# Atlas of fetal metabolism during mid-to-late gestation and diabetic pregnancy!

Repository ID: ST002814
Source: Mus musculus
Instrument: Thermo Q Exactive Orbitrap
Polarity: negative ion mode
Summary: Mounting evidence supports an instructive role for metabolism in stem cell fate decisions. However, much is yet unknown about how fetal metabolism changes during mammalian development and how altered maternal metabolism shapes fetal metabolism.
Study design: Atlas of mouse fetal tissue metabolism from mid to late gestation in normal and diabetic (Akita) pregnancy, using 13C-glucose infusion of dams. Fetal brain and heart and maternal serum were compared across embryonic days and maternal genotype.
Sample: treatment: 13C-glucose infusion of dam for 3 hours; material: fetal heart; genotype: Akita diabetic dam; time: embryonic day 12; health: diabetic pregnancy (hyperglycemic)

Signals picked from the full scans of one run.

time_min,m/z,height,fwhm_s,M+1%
1.57,285.2418,1.5e5,19,-
1.61,346.1752,2.1e5,19,-
1.61,241.0708,2.1e5,25,-
1.61,251.1277,1.9e5,16,-
1.61,297.2058,1.9e5,19,-
1.61,70.3167,1.8e5,16,-
1.66,395.2415,2.5e5,19,-
1.66,524.2959,2.2e5,25,-
1.66,375.3103,1.5e5,30,-
1.70,460.1587,2.5e5,14,-
1.70,306.2056,1.9e5,16,-
1.70,290.2108,1.9e5,19,-
1.70,225.1483,1.7e5,16,-
1.75,273.1334,2.5e5,25,-
1.75,197.1167,2.3e5,25,-
1.75,421.1535,2.0e5,25,-
1.75,307.2105,1.7e5,14,-
1.75,371.0280,1.5e5,11,-
1.79,184.1326,2.4e5,11,-
1.79,452.2762,2.3e5,22,-
1.79,201.1481,2.1e5,25,-
1.79,358.1855,2.1e5,14,-
1.79,257.1382,2.0e5,22,-
1.79,281.1384,1.9e5,16,-
1.79,278.1996,1.8e5,14,-
1.79,201.1229,1.1e5,25,-
1.88,313.1185,2.5e5,14,-
1.88,136.0387,2.2e5,11,-
1.88,403.0182,2.0e5,14,-
1.88,241.1067,1.7e5,19,-
1.88,156.1013,1.3e5,16,-
1.88,445.1121,1.3e5,14,-
1.88,285.1691,1.2e5,16,-
1.93,183.1011,2.2e5,19,-
1.93,154.0857,2.2e5,28,-
1.93,145.1217,2.0e5,11,-
1.93,215.0909,2.0e5,11,-
1.93,194.9870,1.8e5,11,-
1.93,243.1223,1.7e5,22,-
1.93,259.1173,1.6e5,14,-
1.93,225.1118,1.4e5,28,-
1.93,167.0697,1.3e5,11,-
1.93,197.0805,1.3e5,16,-
1.93,227.0912,1.3e5,11,-
1.93,317.1591,1.1e5,14,-
1.98,263.1276,2.3e5,22,-
1.98,261.1335,2.2e5,11,-
1.98,189.1117,2.2e5,11,-
1.98,289.1280,1.9e5,8,-
1.98,275.1486,1.9e5,11,-
1.98,201.0753,1.8e5,29,-
1.98,211.0961,1.7e5,16,-
1.98,214.1433,1.6e5,8,-
1.98,259.1537,1.6e5,14,-
1.98,213.0756,1.5e5,14,-
1.98,175.0959,1.4e5,11,-
1.98,245.1380,1.4e5,14,-
1.98,238.1073,1.3e5,16,-
1.98,125.0591,1.3e5,11,-
1.98,287.1482,1.3e5,11,-
1.98,211.0597,9.0e4,17,-
2.02,171.0105,2.3e5,24,-
2.02,213.9623,9.3e4,15,-
2.07,151.0383,2.5e5,40,-
2.07,182.9542,7.2e4,12,-
2.12,193.0161,1.9e5,18,-
2.12,892.5657,4.9e4,31,-
2.17,214.9866,2.5e5,21,-
2.17,170.9953,2.0e5,153,-
2.17,242.0059,1.6e5,21,-
2.17,206.0209,1.5e5,18,-
2.17,103.0748,1.2e5,24,-
2.17,172.0389,8.1e4,18,-
2.17,161.1166,5.6e4,15,-
2.22,216.9837,8.1e4,24,-
2.22,231.1337,7.6e4,49,-
2.27,237.0901,1.2e5,74,-
2.27,182.9355,9.8e4,213,-
2.27,182.9871,9.1e4,49,-
2.27,158.0806,8.2e4,49,-
2.27,255.2733,6.9e4,40,-
2.27,381.2013,6.6e4,150,-
2.27,201.0923,4.2e4,52,-
2.32,134.0452,2.5e5,43,-
2.32,108.0201,1.3e5,40,-
2.32,217.0704,6.0e4,46,-
2.37,93.0330,2.3e5,43,-
2.37,118.0392,2.1e5,19,-
2.37,206.1382,1.2e5,40,-
2.37,479.3352,1.1e5,15,-
2.37,232.1175,8.1e4,47,-
2.37,173.0438,6.7e4,138,-
2.37,219.0861,5.3e4,52,-
2.42,221.0805,1.8e5,34,-
2.42,253.0850,4.9e4,198,-
2.42,105.0540,3.1e4,31,-
2.48,176.0370,2.1e5,47,-
2.48,119.0234,7.9e4,34,-
2.48,156.9947,7.8e4,22,-
2.48,183.0647,6.1e4,34,-
2.48,76.0297,5.9e4,19,-
2.48,273.0289,4.4e4,28,-
2.53,111.0072,9.7e4,22,-
2.53,277.0582,7.1e4,19,-
2.53,152.0337,7.0e4,44,-
2.58,147.0647,9.9e4,44,-
2.58,208.0634,7.0e4,31,-
2.58,191.0907,6.1e4,59,-
2.58,163.0133,5.8e4,34,-
2.58,185.1166,5.2e4,25,-
2.58,91.0383,4.9e4,46,-
2.58,189.0750,4.4e4,56,-
2.58,243.1225,3.1e4,19,-
2.63,167.0560,2.2e5,289,-
2.63,122.0270,1.9e5,37,-
2.63,361.0443,1.7e5,56,-
2.63,120.0198,1.2e5,40,-
2.63,135.9434,1.2e5,296,-
2.63,187.1071,1.0e5,44,-
2.63,112.9596,7.9e4,84,-
2.63,127.0386,7.7e4,41,-
2.63,131.0331,7.5e4,40,-
2.63,79.9553,7.5e4,53,-
2.63,377.1404,7.2e4,141,-
2.63,189.0291,6.0e4,25,-
2.63,114.0669,5.9e4,34,-
2.63,166.0128,5.3e4,25,-
2.63,231.0861,4.6e4,25,-
2.63,280.1378,3.5e4,37,-
2.69,138.0544,1.5e5,44,-
2.69,177.0212,1.0e5,34,-
2.69,143.0334,8.9e4,72,-
2.69,217.1180,8.4e4,53,-
2.69,211.0362,7.4e4,41,-
2.69,122.9657,6.6e4,114,-
2.69,188.0335,4.8e4,28,-
2.69,161.0804,4.8e4,40,-
2.69,355.0962,2.8e4,107,-
2.74,206.0452,1.6e5,126,-
2.74,122.0150,1.5e5,34,-
2.74,137.0339,1.1e5,47,-
2.74,250.0355,1.1e5,141,-
2.74,151.0495,1.1e5,25,-
2.74,226.1071,4.7e4,127,-
2.74,215.0457,3.6e4,110,-
2.74,312.0097,3.0e4,75,-
2.79,136.0138,9.3e4,28,-
2.79,133.0506,7.9e4,50,-
2.79,144.0649,5.7e4,34,-
2.79,156.1012,5.1e4,15,-
2.79,156.0650,5.0e4,56,-
2.79,151.0150,5.0e4,28,-
2.79,116.9266,4.6e4,16,-
2.84,168.0484,1.7e5,306,-
2.84,153.9799,4.9e4,40,-
2.84,113.0339,4.6e4,22,-
2.84,168.0648,4.4e4,40,-
2.84,153.0306,3.4e4,28,-
2.84,235.0965,2.9e4,16,-
2.84,348.1282,2.5e4,25,-
2.84,421.1665,2.5e4,98,-
2.84,244.1176,2.4e4,47,-
2.89,199.0595,2.3e5,22,-
2.89,155.0697,2.0e5,22,-
2.89,171.0646,1.7e5,28,-
2.89,183.0281,1.4e5,12,-
2.89,154.0618,1.3e5,16,-
2.89,119.0699,1.1e5,34,-
2.89,162.0293,5.3e4,31,-
2.89,272.0176,5.1e4,28,-
2.89,283.2822,5.0e4,40,-
2.89,186.1485,4.3e4,31,-
2.89,883.5298,4.3e4,31,-
2.89,116.9579,4.2e4,219,-
2.89,182.9961,3.6e4,78,-
2.89,243.0859,3.4e4,43,-
2.89,184.9868,3.0e4,84,-
2.89,713.3551,3.0e4,13,-
2.89,230.1382,2.6e4,47,-
2.94,462.0915,3.7e4,16,-
2.94,93.0161,3.5e4,281,-
2.94,266.1500,3.1e4,22,-
2.94,280.3871,3.0e4,25,-
2.94,335.1850,2.5e4,25,-
2.94,236.0916,2.4e4,50,-
2.94,257.1380,1.9e4,16,-
3.00,136.9975,1.4e5,22,-
3.00,227.0658,1.3e5,34,-
3.00,704.3902,1.3e5,28,41
3.00,166.0498,8.2e4,43,-
3.00,325.1058,5.4e4,50,-
3.00,213.0108,3.9e4,34,-
3.00,180.0285,2.9e4,41,-
3.00,197.9617,2.8e4,25,-
3.00,397.1711,2.6e4,19,-
3.05,870.5819,3.8e4,28,-
3.05,299.2579,3.6e4,37,-
3.05,263.0427,3.4e4,28,-
3.05,255.0870,3.3e4,40,-
3.05,283.2093,3.1e4,28,-
3.05,255.2453,2.9e4,12,-
3.05,400.3048,2.5e4,15,-
3.05,171.0283,2.4e4,28,-
3.05,213.1231,2.1e4,28,-
3.05,271.2268,1.9e4,25,-
3.05,100.0388,1.8e4,47,-
3.10,207.0647,2.3e5,34,10
3.10,163.0699,1.5e5,44,-
3.10,436.1123,1.3e5,41,16
3.10,446.1757,1.2e5,34,29
3.10,114.0543,8.3e4,62,-
3.10,136.9897,5.4e4,28,-
3.10,182.0444,4.4e4,40,-
3.10,456.2330,4.1e4,60,-
3.10,223.0743,3.5e4,40,-
3.10,252.0862,3.4e4,47,-
3.10,201.0864,3.4e4,44,-
3.15,259.0130,1.2e5,59,-
3.15,254.0789,7.1e4,41,-
3.15,154.0129,6.4e4,31,-
3.15,186.0390,5.7e4,44,-
3.15,162.0666,3.9e4,56,-
3.15,418.1569,3.2e4,25,-
3.15,290.0619,3.2e4,31,-
3.15,256.0761,2.8e4,25,-
3.15,228.0692,2.8e4,28,-
3.15,218.0808,2.4e4,15,-
3.15,310.1284,1.9e4,53,-
3.20,220.1060,6.9e4,56,-
3.20,179.0334,3.4e4,37,-
3.20,155.1061,3.3e4,41,-
3.20,103.0490,2.7e4,59,-
3.20,269.0783,2.5e4,60,-
3.25,163.0166,7.5e4,34,-
3.25,218.1358,5.8e4,47,-
3.25,218.1871,3.4e4,50,-
3.25,239.0154,3.2e4,31,-
3.25,144.1094,3.2e4,37,-
3.25,182.9735,2.9e4,53,-
3.25,256.0581,2.0e4,34,-
3.25,169.0487,1.7e4,28,-
3.30,218.0911,6.2e4,53,-
3.30,218.0933,5.1e4,43,-
3.30,182.8965,4.7e4,56,-
3.30,86.0231,2.3e4,38,-
3.30,350.0703,1.8e4,22,-
3.36,90.0172,2.3e5,41,-
3.36,281.0976,1.4e5,59,-
3.36,429.1890,1.1e5,53,18
3.36,462.1894,1.0e5,75,-
3.36,194.0478,9.8e4,53,-
3.36,88.0388,6.3e4,66,-
3.36,218.0663,6.2e4,53,-
3.36,177.0752,6.0e4,69,-
3.36,198.0756,5.9e4,62,-
3.36,139.0132,5.8e4,34,-
3.36,344.1098,5.1e4,31,-
3.36,132.0106,4.3e4,41,-
3.36,200.0008,3.7e4,31,-
3.36,459.1937,3.0e4,44,-
3.36,244.1289,2.2e4,40,-
3.36,212.0008,1.9e4,16,-
3.36,407.1447,1.3e4,28,-
3.41,240.0840,2.2e5,56,-
3.41,198.0029,1.5e5,13,-
3.41,266.0883,1.3e5,40,-
3.41,182.9540,8.2e4,68,-
3.41,182.9549,7.3e4,79,-
3.41,485.1977,7.0e4,31,-
3.41,144.0285,4.9e4,47,-
3.41,262.0658,4.8e4,53,-
3.41,146.0805,4.5e4,50,-
3.41,322.0755,4.4e4,59,-
3.41,451.1711,3.8e4,53,-
3.41,145.0593,3.4e4,38,-
3.41,182.9512,2.9e4,53,-
3.41,215.0660,2.6e4,50,-
3.41,184.9528,2.4e4,28,-
3.41,477.1748,2.2e4,37,-
3.41,218.1459,1.8e4,28,-
3.41,309.0941,1.8e4,37,-
3.41,230.9847,1.4e4,19,-
3.46,392.0669,2.9e4,34,-
3.46,288.0703,2.4e4,37,-
3.46,256.0926,2.4e4,34,-
3.46,361.1604,1.6e4,16,-
3.46,440.1389,1.5e4,16,-
3.46,478.1225,1.3e4,13,-
3.51,124.9992,2.1e5,44,-
3.51,218.1392,6.0e4,43,-
3.51,221.0288,4.4e4,47,-
3.51,188.0549,2.7e4,82,-
3.51,165.0542,2.4e4,41,-
3.51,142.0857,1.9e4,31,-
3.51,74.0312,1.8e4,34,-
3.51,215.0547,1.8e4,25,-
3.57,110.9741,2.4e5,22,-
3.57,181.0256,1.4e5,54,-
3.57,117.0177,1.4e5,73,-
3.57,164.0007,7.8e4,28,-
3.57,189.0025,6.6e4,41,-
3.57,103.0341,3.3e4,28,-
3.57,180.0399,3.0e4,50,-
3.57,409.1810,2.6e4,25,-
3.57,400.0525,2.2e4,37,-
3.57,114.9563,1.3e4,19,-
3.62,157.0489,2.1e5,12,-
3.62,215.1273,1.3e5,66,13
3.62,71.0123,1.0e5,70,-
3.62,385.1268,8.6e4,25,-
3.62,400.1358,4.2e4,31,-
3.62,330.0850,3.4e4,16,-
3.62,517.2141,2.8e4,37,-
3.62,133.0594,2.7e4,31,-
3.62,107.0592,2.7e4,50,-
3.62,140.9764,1.9e4,38,-
3.62,518.2158,1.8e4,41,-
3.62,164.9535,1.8e4,72,-
3.62,170.0191,1.7e4,19,-
3.62,197.0569,1.6e4,25,-
3.67,121.0134,2.2e5,47,-
3.67,142.0492,1.6e5,53,13
3.67,193.0806,1.0e5,50,-
3.67,103.0510,6.6e4,48,-
3.67,100.0024,3.9e4,38,-
3.67,187.9984,2.8e4,31,-
3.67,377.1038,2.6e4,25,-
3.67,203.1023,2.5e4,31,-
3.67,301.0711,1.9e4,16,-
3.67,77.0129,1.6e4,38,-
3.67,253.1289,1.6e4,22,-
3.67,145.1217,1.3e4,19,-
3.72,175.0597,9.0e4,22,-
3.72,184.9664,5.6e4,44,-
3.72,326.1230,3.0e4,60,-
3.72,256.1544,2.7e4,13,-
3.72,72.9915,2.6e4,61,-
3.72,166.0453,2.5e4,47,-
3.72,320.0865,1.6e4,19,-
3.77,103.0271,1.3e5,28,-
3.77,179.0099,7.1e4,41,-
3.77,216.0862,6.9e4,54,-
3.77,379.1704,4.0e4,25,-
3.77,103.0525,3.8e4,32,-
3.77,180.0321,3.6e4,67,-
3.77,400.1590,3.4e4,13,-
3.77,402.1516,2.9e4,28,-
3.77,178.0243,1.6e4,25,-
3.83,112.0499,1.1e5,42,-
3.83,103.0418,7.5e4,44,-
3.83,103.0240,3.0e4,41,-
3.83,392.1364,2.5e4,32,-
3.83,163.0383,2.5e4,25,-
3.83,139.9972,2.1e4,19,-
3.83,103.0442,2.1e4,32,-
3.83,180.0650,1.4e4,44,-
3.88,92.0287,9.4e4,39,-
3.88,302.0635,9.4e4,16,-
3.88,199.0372,6.1e4,42,-
3.88,90.0335,4.6e4,39,-
3.88,92.9997,3.1e4,29,-
3.88,304.0605,3.0e4,13,-
3.88,294.0404,2.7e4,13,-
3.88,80.0101,2.0e4,44,-
3.88,165.9963,1.6e4,22,-
3.93,92.0415,2.0e5,13,-
3.93,84.9496,9.4e4,26,-
3.93,235.0709,8.4e4,19,-
3.93,103.0660,5.8e4,41,-
3.93,292.1390,5.3e4,57,-
3.93,150.0213,4.2e4,45,-
3.93,164.0562,3.9e4,29,-
3.93,164.0466,3.3e4,22,-
3.93,167.0521,2.9e4,79,-
3.93,203.0311,2.9e4,28,-
3.93,110.0231,2.9e4,158,-
3.93,192.0772,2.5e4,41,-
3.93,103.0304,2.3e4,38,-
3.93,225.0864,1.8e4,25,-
3.93,123.0547,1.5e4,25,-
3.99,183.0411,1.9e5,44,-
3.99,92.0560,1.8e5,42,-
3.99,88.9993,1.7e5,16,-
3.99,201.0560,1.6e5,26,-
3.99,103.0405,1.1e5,16,-
3.99,103.0422,7.1e4,29,-
3.99,90.0487,6.5e4,36,-
3.99,350.1076,6.3e4,42,-
3.99,462.1708,6.3e4,29,-
3.99,147.0435,6.0e4,22,-
3.99,90.0228,5.7e4,13,-
3.99,296.0986,4.6e4,35,-
3.99,200.0596,3.6e4,22,-
3.99,298.1586,3.2e4,29,-
3.99,94.9887,3.1e4,28,-
3.99,199.9981,2.7e4,26,-
3.99,186.0755,1.4e4,35,-
4.04,92.0090,1.9e5,13,-
4.04,189.0539,1.8e5,26,13
4.04,193.0491,1.5e5,42,-
